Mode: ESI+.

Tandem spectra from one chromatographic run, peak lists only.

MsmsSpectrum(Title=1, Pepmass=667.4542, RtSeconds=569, x=[159.139,178.899,186.126,195.146,206.143,228.143,233.169,279.241,305.169,345.247,349.164,375.225,418.278,456.304,502.963,629.367,645.519,664.132,664.469,665.460,665.939,667.461], i=[13.30,12.54,12.16,13.30,20.91,12.54,14.82,14.45,15.59,13.30,12.16,19.38,16.34,12.93,14.06,13.68,12.93,12.93,15.20,23.57,19.38,100.00])

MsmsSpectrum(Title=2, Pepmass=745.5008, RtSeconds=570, x=[117.091,201.138,215.145,283.262,292.231,313.205,335.221,347.243,378.200,399.278,399.384,431.789,487.291,607.025,643.160,647.430,661.965,741.557,742.511,743.533,743.596,745.496], i=[20.68,15.87,15.87,58.15,16.35,17.79,19.23,32.20,19.23,18.75,15.87,21.15,23.07,20.68,18.75,15.38,19.23,31.74,32.20,19.23,19.71,100.00])

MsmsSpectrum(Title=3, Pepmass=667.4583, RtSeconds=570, x=[81.033,99.082,101.064,108.085,117.090,186.074,186.131,233.177,264.179,267.174,313.196,351.921,385.203,553.885,563.387,566.064,650.607,664.457,665.433,665.505,665.598,667.456], i=[5.04,4.53,4.41,5.04,10.20,5.04,4.53,6.55,5.04,4.78,4.66,4.66,4.53,4.66,4.78,5.79,7.05,6.04,18.00,6.92,4.53,100.00])

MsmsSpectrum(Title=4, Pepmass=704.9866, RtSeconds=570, x=[108.099,117.092,161.112,212.104,273.188,283.262,284.268,345.225,460.283,524.832,554.368,577.396,591.068,620.406,645.441,702.006,702.131,702.494,703.005,703.151,703.239,704.987], i=[9.26,15.43,7.00,6.38,6.58,15.23,7.62,7.00,8.85,7.20,9.26,8.02,6.79,6.38,7.00,7.62,13.78,6.79,14.81,7.40,7.62,100.00])

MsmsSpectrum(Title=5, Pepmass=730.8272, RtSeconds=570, x=[108.083,166.132,309.260,311.202,313.223,467.222,473.289,503.320,505.325,659.834,676.597,686.434,693.505,704.487,727.000,727.498,727.664,728.002,728.454,728.504,729.166,730.827], i=[8.91,15.14,8.91,9.79,13.35,9.79,9.20,9.79,8.91,9.79,11.57,10.09,10.68,12.76,79.83,54.88,9.79,26.71,13.95,10.98,17.81,100.00])

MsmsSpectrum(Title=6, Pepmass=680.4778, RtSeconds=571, x=[117.094,137.059,143.065,173.081,215.147,267.215,283.263,284.178,287.687,329.826,343.890,346.994,373.235,432.294,460.306,467.312,471.333,609.937,677.495,678.070,678.110,678.656], i=[38.58,47.15,45.73,42.88,90.04,38.58,100.00,41.46,38.58,51.46,54.31,58.58,45.73,44.31,62.88,40.00,48.58,44.31,62.88,40.00,40.00,64.31])

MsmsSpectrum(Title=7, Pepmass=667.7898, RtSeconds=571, x=[117.091,193.003,203.056,215.145,217.100,233.169,282.178,282.202,291.217,334.016,389.250,398.277,438.284,447.291,496.833,505.351,552.303,563.376,612.906,664.465,665.423,667.791], i=[13.82,6.91,9.09,10.73,6.37,8.18,6.00,8.37,7.27,6.00,6.73,6.73,8.55,6.55,7.82,6.91,6.37,7.64,6.55,15.28,17.28,100.00])

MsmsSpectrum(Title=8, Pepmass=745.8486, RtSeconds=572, x=[158.131,206.140,217.109,295.156,349.275,367.929,400.258,447.292,453.351,595.340,622.434,644.490,666.424,674.946,691.781,738.505,742.474,742.582,743.008,743.526,743.637,745.840], i=[16.48,14.84,16.48,15.38,17.03,18.68,17.58,15.38,26.36,15.38,16.48,20.87,16.48,15.38,17.03,24.72,22.53,16.48,15.38,20.87,33.52,100.00])

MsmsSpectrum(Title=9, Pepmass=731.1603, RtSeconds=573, x=[89.060,158.093,175.133,215.149,228.816,285.851,291.215,405.246,525.357,611.910,621.408,679.482,724.153,727.505,727.567,727.839,728.008,728.439,729.175,729.516,729.574,731.156], i=[12.65,15.41,24.10,26.08,13.43,12.25,17.39,15.41,13.84,12.65,12.25,18.57,11.86,42.29,15.80,11.86,22.13,13.04,18.18,15.02,30.82,100.00])

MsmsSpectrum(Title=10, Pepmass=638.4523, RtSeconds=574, x=[121.050,153.053,203.197,217.098,219.116,250.255,269.102,283.016,283.265,285.262,326.340,343.246,353.174,415.204,433.462,617.574,634.946,635.176,635.663,635.963,636.483,638.444], i=[10.20,9.52,10.20,13.26,10.54,9.52,8.16,14.28,14.62,7.48,8.50,7.82,9.18,11.90,10.54,9.52,13.61,13.26,10.54,10.54,15.64,100.00])

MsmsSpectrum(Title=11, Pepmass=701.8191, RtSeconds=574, x=[101.098,108.084,142.061,157.129,166.094,166.131,185.117,188.913,203.049,206.135,224.165,282.188,302.205,309.132,415.923,434.886,535.328,593.388,682.796,699.443,699.514,699.597], i=[69.83,53.98,47.62,47.62,55.54,61.90,100.00,49.22,73.03,47.62,53.98,50.78,66.67,46.02,58.74,46.02,49.22,47.62,57.14,49.22,84.15,58.74])

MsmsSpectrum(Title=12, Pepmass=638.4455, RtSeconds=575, x=[111.117,115.077,117.093,127.151,157.023,174.997,215.149,243.818,244.178,267.169,273.179,283.264,284.293,289.094,330.954,397.021,525.328,635.453,635.534,635.962,636.563,638.443], i=[5.91,5.27,6.75,6.33,7.81,5.48,7.17,7.81,6.75,7.59,6.75,19.20,6.75,6.12,6.33,5.70,5.48,6.75,10.97,6.54,5.70,100.00])

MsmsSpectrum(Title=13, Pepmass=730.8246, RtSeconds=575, x=[117.091,158.132,224.196,234.839,279.857,306.207,371.875,384.260,389.258,437.274,442.972,476.346,589.393,634.501,637.437,679.469,727.523,727.585,727.976,728.572,729.174,730.829], i=[10.13,10.78,10.46,11.76,10.46,16.01,10.78,12.09,9.80,11.43,11.11,12.74,10.13,11.76,9.80,13.07,14.05,12.09,13.07,14.05,27.13,100.00])

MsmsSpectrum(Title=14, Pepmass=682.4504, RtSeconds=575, x=[84.075,108.086,111.116,157.104,215.144,233.074,233.177,240.239,244.179,285.852,366.158,525.350,545.363,570.963,632.948,637.954,642.533,667.447,676.786,679.994,680.436,680.500], i=[25.43,34.44,26.23,27.87,22.96,22.96,73.81,22.14,28.70,30.34,25.43,22.96,27.87,23.79,26.23,27.06,38.54,24.60,25.43,82.02,36.91,100.00])

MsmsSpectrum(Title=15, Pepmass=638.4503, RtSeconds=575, x=[87.043,197.093,243.178,244.171,246.052,252.241,279.206,280.145,282.197,283.262,290.981,307.118,415.324,461.147,612.703,621.606,627.709,635.413,635.968,636.431,636.470,638.449], i=[3.95,3.58,3.70,3.95,3.70,3.45,3.95,3.33,4.56,17.88,4.56,3.33,3.70,3.45,4.81,3.33,4.19,4.07,9.37,8.01,7.65,100.00])

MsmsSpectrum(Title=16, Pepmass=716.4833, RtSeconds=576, x=[108.085,117.089,233.175,243.152,249.920,273.204,336.723,363.911,389.270,460.317,482.317,505.330,585.910,593.388,696.866,708.857,712.968,713.382,713.526,713.598,714.491,716.491], i=[7.82,12.72,8.07,8.07,10.02,7.82,7.82,7.82,8.07,10.52,9.53,12.47,9.05,9.53,9.05,9.05,10.27,11.25,9.05,16.87,16.87,100.00])

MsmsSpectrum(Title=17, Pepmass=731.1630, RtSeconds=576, x=[108.088,166.129,185.049,186.125,251.829,305.203,325.885,361.214,409.271,479.286,496.827,504.321,536.354,569.380,658.701,723.498,727.505,727.651,728.572,729.514,729.594,731.164], i=[17.58,7.47,8.20,8.20,8.43,11.32,6.99,6.75,10.60,7.47,7.95,7.23,7.71,19.03,8.20,6.99,17.34,7.71,11.56,9.39,15.18,100.00])

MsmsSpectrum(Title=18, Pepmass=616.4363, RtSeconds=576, x=[215.824,245.938,267.982,283.267,285.939,287.948,289.946,309.946,311.954,327.962,329.954,349.956,352.945,373.957,393.962,413.978,455.983,477.978,540.010,612.912,613.325,616.435], i=[17.56,39.17,17.12,28.82,18.92,28.82,20.71,33.31,18.46,20.27,18.02,22.07,21.61,17.56,26.12,44.59,35.59,41.42,84.67,18.92,25.66,100.00])

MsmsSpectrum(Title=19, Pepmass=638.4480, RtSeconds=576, x=[133.090,217.104,239.234,248.982,250.253,269.223,283.266,341.280,389.293,391.281,443.331,449.092,476.758,510.324,535.420,613.419,617.571,627.971,635.434,635.971,636.566,638.448], i=[4.71,5.78,4.50,4.50,4.71,5.78,19.06,6.85,4.71,5.14,5.14,5.78,8.35,6.00,7.28,7.92,4.71,5.14,6.85,7.92,4.93,100.00])

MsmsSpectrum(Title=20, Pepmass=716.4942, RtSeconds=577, x=[99.081,101.097,123.036,166.129,175.132,223.810,241.044,252.209,286.869,292.864,340.977,408.246,464.317,511.338,512.360,514.863,569.482,605.927,713.509,713.593,714.849,716.493], i=[16.59,10.56,6.68,6.25,8.62,7.76,6.46,6.68,9.48,7.33,7.97,7.54,7.76,8.40,6.68,7.11,7.54,7.54,7.54,6.46,9.27,100.00])

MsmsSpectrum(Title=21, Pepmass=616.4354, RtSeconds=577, x=[225.932,227.924,245.938,246.916,247.934,248.916,254.921,267.942,269.936,274.932,309.949,311.949,329.957,331.950,373.960,393.973,413.998,415.967,455.990,540.004,558.018,616.434], i=[13.71,14.28,23.14,17.43,20.00,16.28,17.71,17.71,19.71,19.14,12.57,13.71,17.43,19.43,14.00,25.15,16.28,17.43,14.86,25.71,28.30,100.00])

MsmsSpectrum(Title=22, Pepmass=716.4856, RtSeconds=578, x=[117.090,145.103,175.130,191.124,213.097,242.859,247.832,273.182,302.229,331.208,380.254,389.246,468.308,548.436,554.863,612.401,652.810,663.431,667.452,681.485,709.471,716.487], i=[23.45,7.91,12.43,9.04,8.47,10.17,9.04,9.04,8.76,10.17,9.89,9.04,9.32,7.91,9.32,11.30,9.32,8.76,10.74,10.45,10.74,100.00])

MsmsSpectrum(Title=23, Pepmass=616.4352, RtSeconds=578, x=[173.076,242.926,243.948,244.925,245.934,246.921,247.948,267.936,274.931,283.265,309.957,311.945,329.960,331.954,350.218,393.971,454.961,455.987,477.995,540.002,613.666,616.434], i=[8.45,6.65,9.17,6.12,12.59,12.23,6.84,7.92,7.37,8.45,9.71,7.73,10.79,15.28,6.48,7.56,6.48,19.07,6.65,25.37,6.48,100.00])

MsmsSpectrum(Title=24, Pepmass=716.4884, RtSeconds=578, x=[81.039,115.080,117.093,117.113,157.095,157.134,175.135,197.077,207.014,264.177,291.208,373.675,393.266,410.260,424.272,437.285,447.289,476.000,577.351,647.434,713.601,716.487], i=[6.66,5.55,12.84,4.60,4.91,5.23,10.46,4.75,4.60,6.02,6.66,4.60,8.72,4.60,7.13,5.55,7.13,4.91,5.23,4.60,6.02,100.00])

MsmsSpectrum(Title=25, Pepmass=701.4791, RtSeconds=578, x=[87.046,99.078,151.041,215.077,255.153,282.286,286.861,312.200,313.195,331.234,367.157,405.367,441.297,442.320,460.298,467.309,533.026,563.383,647.749,679.465,699.005,701.480], i=[16.80,7.64,9.67,7.12,13.23,13.49,8.14,7.89,11.96,8.91,8.91,9.92,8.65,9.42,9.16,12.98,7.12,11.96,8.65,11.96,7.38,100.00])

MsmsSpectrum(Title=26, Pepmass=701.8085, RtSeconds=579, x=[99.082,117.094,175.134,216.153,259.849,282.187,293.203,311.896,345.903,379.116,394.758,413.766,447.293,483.366,488.836,489.827,537.054,612.410,649.086,679.454,699.577,701.806], i=[12.76,13.28,8.08,7.81,8.59,10.15,10.68,9.37,8.86,7.81,8.59,7.81,17.45,9.90,8.08,7.55,8.59,8.33,7.81,10.15,7.81,100.00])

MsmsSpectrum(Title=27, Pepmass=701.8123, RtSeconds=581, x=[85.105,186.124,190.140,196.047,215.146,221.123,303.227,305.184,306.190,312.278,313.188,325.897,336.731,351.233,353.239,518.838,611.505,639.847,658.873,699.369,699.813,701.813], i=[6.53,6.38,5.29,7.16,8.25,6.06,5.29,4.98,5.60,5.91,5.91,5.13,6.38,7.47,5.44,7.93,5.29,5.44,6.22,6.84,7.93,100.00])

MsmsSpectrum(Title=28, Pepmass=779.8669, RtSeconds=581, x=[175.135,190.140,344.163,375.206,409.211,432.283,445.267,550.612,565.042,575.415,701.502,725.483,748.728,776.090,776.159,776.522,777.037,777.536,777.615,777.879,778.043,779.857], i=[7.93,9.45,7.93,7.93,7.93,7.62,10.06,7.93,10.67,7.93,7.93,9.75,9.75,8.23,7.62,15.86,8.84,8.54,7.62,9.75,7.62,100.00])

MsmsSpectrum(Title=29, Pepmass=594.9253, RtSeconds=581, x=[115.060,179.066,209.087,213.003,221.087,282.280,283.091,283.261,303.155,310.310,311.306,326.024,326.276,351.203,421.264,471.897,524.414,549.263,552.096,593.333,593.413,594.923], i=[17.03,13.18,13.74,14.84,18.68,24.18,15.93,34.62,14.29,29.13,43.40,14.29,13.74,13.18,17.03,13.18,14.84,17.03,18.13,15.38,14.29,100.00])

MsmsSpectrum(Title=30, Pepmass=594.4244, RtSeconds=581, x=[89.062,153.134,181.082,203.052,208.914,233.115,238.877,239.812,241.197,283.259,284.086,310.313,323.047,332.885,424.154,505.933,586.336,590.607,591.456,591.600,591.951,594.420], i=[4.51,4.33,3.81,8.49,3.99,4.85,4.33,5.72,4.85,7.62,5.55,6.93,6.93,4.16,3.99,3.99,4.33,5.37,5.20,12.48,8.32,100.00])

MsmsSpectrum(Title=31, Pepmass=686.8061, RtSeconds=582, x=[108.088,166.135,185.119,231.163,256.017,269.156,279.170,350.937,358.762,390.308,403.234,403.282,409.274,431.287,509.333,553.880,554.859,639.817,671.187,671.626,683.106,686.797], i=[17.87,14.07,11.41,12.93,10.65,11.03,10.65,19.78,10.65,14.45,14.07,14.07,17.12,12.17,15.59,12.93,15.21,14.07,13.31,11.03,10.65,100.00])

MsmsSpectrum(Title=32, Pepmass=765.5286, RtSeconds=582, x=[119.106,137.106,239.107,278.284,331.232,391.230,391.307,397.286,398.299,430.274,485.290,495.398,564.364,667.793,693.157,722.005,737.519,740.977,750.485,763.215,763.584,763.862], i=[54.42,47.06,57.36,42.64,44.11,47.06,61.78,55.89,61.78,55.89,67.67,45.58,48.53,48.53,51.47,47.06,100.00,45.58,45.58,97.06,52.94,47.06])

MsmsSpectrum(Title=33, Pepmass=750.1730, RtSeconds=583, x=[110.108,177.165,289.165,336.228,353.018,361.213,383.274,384.268,389.198,495.353,641.423,664.880,691.963,711.640,720.808,729.012,738.976,739.485,747.528,748.029,748.510,750.174], i=[21.05,21.05,17.11,21.05,22.37,17.11,24.34,22.37,19.08,25.00,20.40,25.00,21.05,19.74,26.97,21.71,21.05,17.76,44.09,23.69,61.86,100.00])

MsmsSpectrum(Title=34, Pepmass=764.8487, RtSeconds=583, x=[99.081,117.083,125.103,244.161,253.198,298.873,417.269,427.165,427.288,445.282,449.279,487.351,496.339,496.848,686.808,761.197,761.452,761.519,761.565,762.508,763.189,764.856], i=[25.76,25.76,23.96,17.97,22.75,17.97,26.95,17.97,17.37,17.37,23.96,17.37,17.37,24.55,19.17,17.97,20.37,25.76,19.17,26.36,19.76,100.00])

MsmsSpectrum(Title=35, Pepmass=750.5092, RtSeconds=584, x=[81.031,90.978,115.076,157.122,216.099,255.158,374.256,375.224,447.296,452.712,467.889,580.271,661.541,668.472,692.577,710.468,747.472,747.566,748.526,748.647,748.860,750.515], i=[9.64,8.13,15.06,8.73,9.03,12.05,11.44,10.24,13.26,8.13,11.15,9.03,10.24,8.13,8.73,10.85,8.44,13.26,25.61,16.26,15.97,100.00])

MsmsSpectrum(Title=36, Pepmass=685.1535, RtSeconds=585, x=[113.061,117.092,157.123,166.129,183.065,228.155,234.179,291.223,423.279,467.317,467.818,496.330,602.444,613.428,644.417,681.506,682.481,682.972,683.155,683.313,683.478,683.526], i=[35.79,70.36,46.92,46.92,37.04,46.92,39.50,41.97,39.50,43.21,41.97,39.50,37.04,39.50,50.63,40.75,83.94,39.50,37.04,82.71,100.00,41.97])

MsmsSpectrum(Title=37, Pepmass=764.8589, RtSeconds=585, x=[99.075,101.062,117.093,200.065,244.168,247.095,252.846,256.736,282.276,291.260,322.200,344.884,359.909,381.232,447.289,448.309,461.069,523.886,677.433,724.257,762.492,763.191], i=[39.43,38.01,39.43,39.43,43.64,53.52,52.11,39.43,50.69,36.63,40.84,47.89,59.16,43.64,52.11,54.91,38.01,47.89,46.48,80.30,50.69,100.00])

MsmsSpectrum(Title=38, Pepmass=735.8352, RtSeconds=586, x=[133.087,175.001,187.039,206.135,234.133,307.223,323.139,367.289,388.244,389.245,433.954,447.304,480.247,553.108,569.375,586.457,630.708,684.301,701.456,733.516,734.007,735.835], i=[6.62,7.33,7.09,7.09,7.33,9.69,6.38,12.05,6.62,8.51,10.88,8.04,6.62,6.38,8.04,7.09,7.09,8.51,7.80,35.94,40.67,100.00])

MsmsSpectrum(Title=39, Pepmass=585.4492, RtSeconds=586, x=[132.984,159.116,208.065,221.077,222.113,223.112,241.036,283.267,305.203,311.312,364.005,377.231,389.319,425.029,471.346,529.256,530.352,582.354,583.264,583.402,583.489,585.448], i=[6.56,5.79,4.25,4.25,6.76,5.79,5.40,4.44,5.02,4.25,5.98,4.25,6.18,5.79,5.02,4.25,6.18,7.14,4.25,4.63,5.02,100.00])

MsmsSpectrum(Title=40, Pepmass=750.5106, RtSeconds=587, x=[166.129,176.914,186.127,306.194,316.238,355.166,391.195,425.244,476.329,489.312,563.387,585.444,621.393,687.017,701.807,709.472,747.535,748.384,748.539,748.631,748.723,750.513], i=[9.69,9.07,9.07,9.69,10.00,10.63,9.69,11.56,9.38,11.88,9.69,13.13,9.69,8.75,9.38,11.56,22.50,15.94,10.94,8.75,9.07,100.00])

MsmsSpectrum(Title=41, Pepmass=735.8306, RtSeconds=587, x=[93.078,99.080,173.075,215.145,266.154,307.137,313.193,380.741,511.832,569.375,585.445,603.939,669.906,678.698,679.462,732.500,733.510,733.557,733.851,734.017,734.181,735.832], i=[11.45,17.18,40.47,11.84,12.21,13.36,14.12,17.56,13.74,12.98,21.00,12.60,15.27,16.79,16.79,15.27,55.73,26.71,12.21,40.08,12.60,100.00])

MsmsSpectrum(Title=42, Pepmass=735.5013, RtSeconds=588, x=[101.078,173.080,267.168,284.991,290.159,371.237,379.223,401.337,438.788,529.354,569.379,586.427,607.401,685.817,706.801,711.801,729.990,731.504,733.443,733.500,733.598,735.498], i=[9.11,33.62,9.11,12.25,11.68,11.68,8.55,9.40,8.26,8.83,10.54,8.55,9.69,9.11,9.97,9.97,11.11,11.11,14.53,20.79,11.11,100.00])

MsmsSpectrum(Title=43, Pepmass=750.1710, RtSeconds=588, x=[81.070,87.048,101.099,127.148,153.053,190.905,233.189,237.153,339.895,370.031,431.277,431.778,446.291,463.288,579.303,602.926,710.773,728.492,736.267,747.513,747.761,748.523], i=[33.33,35.54,76.64,33.33,31.10,45.54,46.67,48.91,38.89,35.54,33.33,37.77,32.22,36.66,40.00,41.10,41.10,41.10,35.54,100.00,32.22,55.56])

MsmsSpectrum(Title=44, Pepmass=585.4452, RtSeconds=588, x=[153.064,188.023,217.102,231.138,277.048,282.277,307.181,319.055,338.968,395.316,415.220,420.345,421.170,466.903,503.300,529.382,533.349,536.924,580.691,583.413,583.748,585.451], i=[3.12,2.60,7.17,2.49,2.39,2.70,2.29,2.18,3.33,2.39,2.49,2.91,2.29,2.91,2.39,4.37,3.33,2.39,2.60,3.53,3.12,100.00])

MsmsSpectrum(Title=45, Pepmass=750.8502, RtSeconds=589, x=[89.048,115.067,166.124,189.012,239.152,248.078,272.173,299.197,316.730,406.999,419.897,533.321,547.363,551.328,585.446,589.413,631.761,715.585,729.009,748.523,749.200,750.843], i=[6.51,5.81,7.91,6.28,9.30,6.28,11.16,8.37,9.07,6.51,6.51,6.74,6.98,6.28,17.67,7.44,6.28,6.05,6.98,9.30,6.74,100.00])

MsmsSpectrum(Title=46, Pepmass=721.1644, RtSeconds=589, x=[99.081,115.078,175.156,222.977,279.182,293.047,424.041,454.296,460.302,493.333,496.305,505.335,508.339,526.682,553.213,563.373,612.895,663.456,717.473,717.824,719.487,721.160], i=[8.95,8.95,9.26,8.64,17.90,8.95,10.19,12.35,13.57,9.26,10.19,12.66,10.49,8.95,9.26,11.42,12.04,16.05,9.26,13.57,11.11,100.00])

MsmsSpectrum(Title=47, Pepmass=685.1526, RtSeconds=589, x=[108.085,129.053,157.120,175.135,194.113,206.139,244.165,282.279,286.988,302.695,305.875,349.152,379.205,383.917,400.283,401.270,549.447,589.725,680.466,682.455,682.524,683.006], i=[58.45,52.28,87.67,69.24,49.23,58.45,52.28,50.77,46.15,50.77,47.69,49.23,47.69,49.23,61.53,55.37,50.77,47.69,63.07,81.51,100.00,83.05])

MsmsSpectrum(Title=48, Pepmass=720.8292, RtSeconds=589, x=[99.083,108.085,117.092,175.159,184.886,195.162,243.163,273.189,313.202,345.893,351.224,381.010,467.322,491.320,552.008,563.392,581.352,637.980,699.470,716.957,718.512,720.827], i=[21.88,17.74,20.76,16.61,14.34,12.83,13.96,12.45,16.99,14.34,10.94,11.32,19.99,11.32,12.83,11.70,11.70,10.94,13.96,17.36,18.12,100.00])

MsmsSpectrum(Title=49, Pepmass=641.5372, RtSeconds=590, x=[95.086,117.089,125.057,159.002,239.005,267.154,305.082,308.016,311.146,416.234,453.181,475.340,557.293,562.913,577.346,637.920,638.185,638.457,638.941,639.454,639.949,641.533], i=[6.75,8.59,7.67,9.81,7.36,7.36,6.75,9.81,11.66,9.81,7.06,8.59,7.36,9.20,7.06,7.06,7.36,15.95,7.36,30.37,8.59,100.00])

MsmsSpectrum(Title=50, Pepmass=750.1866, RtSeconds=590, x=[175.139,257.830,311.200,320.717,351.923,369.061,379.739,408.282,412.847,446.287,467.332,513.000,552.980,569.372,580.925,585.433,712.367,713.487,719.788,746.842,747.529,748.512], i=[39.69,39.69,50.79,50.79,47.62,47.62,46.03,60.31,42.86,42.86,50.79,39.69,44.45,46.03,39.69,46.03,49.21,53.97,50.79,57.14,66.66,100.00])

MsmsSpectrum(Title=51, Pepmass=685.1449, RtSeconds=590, x=[117.091,157.127,175.149,215.145,289.868,315.374,331.229,341.264,355.066,366.002,389.256,390.352,413.175,503.324,505.353,545.379,558.153,561.380,603.622,628.119,682.469,683.357], i=[74.49,85.09,70.23,87.22,63.84,61.71,100.00,63.84,65.97,74.49,61.71,65.97,61.71,78.75,70.23,89.35,78.75,65.97,63.84,61.71,80.83,85.09])

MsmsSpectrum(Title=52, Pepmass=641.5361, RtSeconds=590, x=[131.082,132.986,147.121,150.067,211.106,282.281,294.977,351.240,504.823,571.515,601.051,620.399,638.427,638.670,638.954,639.180,639.324,639.456,639.545,639.581,639.968,641.536], i=[6.30,6.09,6.30,7.14,6.09,5.46,5.88,5.88,7.78,6.93,5.25,6.09,9.88,11.35,12.82,5.88,8.19,9.88,6.51,8.40,6.93,100.00])

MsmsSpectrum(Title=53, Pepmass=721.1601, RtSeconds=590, x=[117.089,126.099,161.124,247.832,259.177,309.119,322.232,360.239,380.754,383.156,400.250,402.238,412.017,437.780,496.316,663.428,690.469,699.476,718.497,719.221,719.474,721.160], i=[8.31,9.20,8.01,13.95,9.20,8.01,8.61,8.01,10.09,8.31,8.01,10.39,9.50,9.50,9.20,8.61,8.01,8.31,14.54,9.50,8.61,100.00])

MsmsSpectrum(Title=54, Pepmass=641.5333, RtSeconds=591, x=[206.142,281.158,310.284,312.163,316.861,317.031,335.790,355.225,392.295,413.385,441.245,472.105,474.244,504.320,614.056,620.934,637.948,638.334,638.419,638.461,639.955,641.533], i=[4.32,2.63,3.48,3.69,3.06,3.69,3.90,2.63,2.95,2.74,3.27,3.79,2.85,3.16,3.27,3.48,6.85,3.16,3.06,7.06,4.95,100.00])

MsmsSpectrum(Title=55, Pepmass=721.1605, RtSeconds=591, x=[132.978,173.114,215.097,233.172,246.150,261.139,278.690,279.207,305.879,353.257,357.213,377.235,437.417,438.284,453.963,518.320,563.375,605.916,685.428,689.963,719.510,721.160], i=[5.68,6.07,6.46,11.55,7.43,5.48,10.57,6.85,5.87,8.61,5.87,8.61,6.07,6.07,5.87,5.68,6.26,6.65,7.04,7.83,9.20,100.00])

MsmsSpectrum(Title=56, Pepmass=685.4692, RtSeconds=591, x=[157.098,210.819,255.168,328.690,345.236,379.245,400.255,412.295,438.780,447.305,562.410,583.403,657.349,673.626,675.384,679.456,681.792,682.113,682.357,682.469,682.519,685.471], i=[56.23,76.52,51.56,45.29,54.67,48.44,57.79,59.35,76.52,62.50,50.00,78.12,65.62,53.12,46.85,46.85,76.52,50.00,54.67,85.94,48.44,100.00])

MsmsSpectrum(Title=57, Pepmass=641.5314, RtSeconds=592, x=[101.062,184.886,221.079,221.126,277.993,304.140,311.295,337.116,372.175,424.271,569.338,587.993,598.884,620.530,633.395,637.953,638.112,638.467,638.528,639.270,639.495,641.532], i=[2.93,2.65,2.29,4.02,3.47,2.38,3.02,2.83,2.93,2.19,2.38,2.47,3.02,2.47,2.74,2.74,2.19,2.29,2.29,2.38,3.02,100.00])

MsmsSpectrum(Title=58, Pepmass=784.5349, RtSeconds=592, x=[81.033,115.074,117.087,124.087,157.124,293.192,311.291,321.172,369.914,383.259,482.809,506.851,667.123,675.071,687.119,704.504,709.752,710.903,781.553,781.787,782.556,784.529], i=[10.19,12.95,8.26,11.57,9.64,9.37,14.88,7.44,6.88,7.17,9.64,9.09,8.54,11.02,6.88,8.81,7.44,6.88,7.44,6.88,17.63,100.00])

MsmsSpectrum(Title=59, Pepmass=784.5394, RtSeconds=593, x=[78.063,108.082,234.834,265.162,267.178,283.168,285.129,352.212,365.153,380.257,396.927,496.329,517.336,690.952,761.953,780.903,781.510,781.568,782.490,782.524,782.613,784.538], i=[7.59,8.67,15.99,7.59,8.94,8.67,8.40,8.67,8.67,13.55,10.57,7.86,10.03,10.84,13.55,7.86,13.55,10.57,7.32,10.84,18.43,100.00])

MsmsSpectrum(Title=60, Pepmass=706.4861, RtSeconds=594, x=[108.087,137.108,157.104,215.152,244.170,253.861,286.860,366.002,388.264,438.292,447.289,525.359,595.676,641.437,687.129,687.471,703.513,704.024,704.492,704.560,704.831,706.481], i=[9.34,9.58,7.62,7.86,14.00,10.32,7.62,8.11,8.11,8.84,8.84,9.34,10.57,7.86,16.47,10.32,42.99,19.17,27.03,15.72,8.60,100.00])
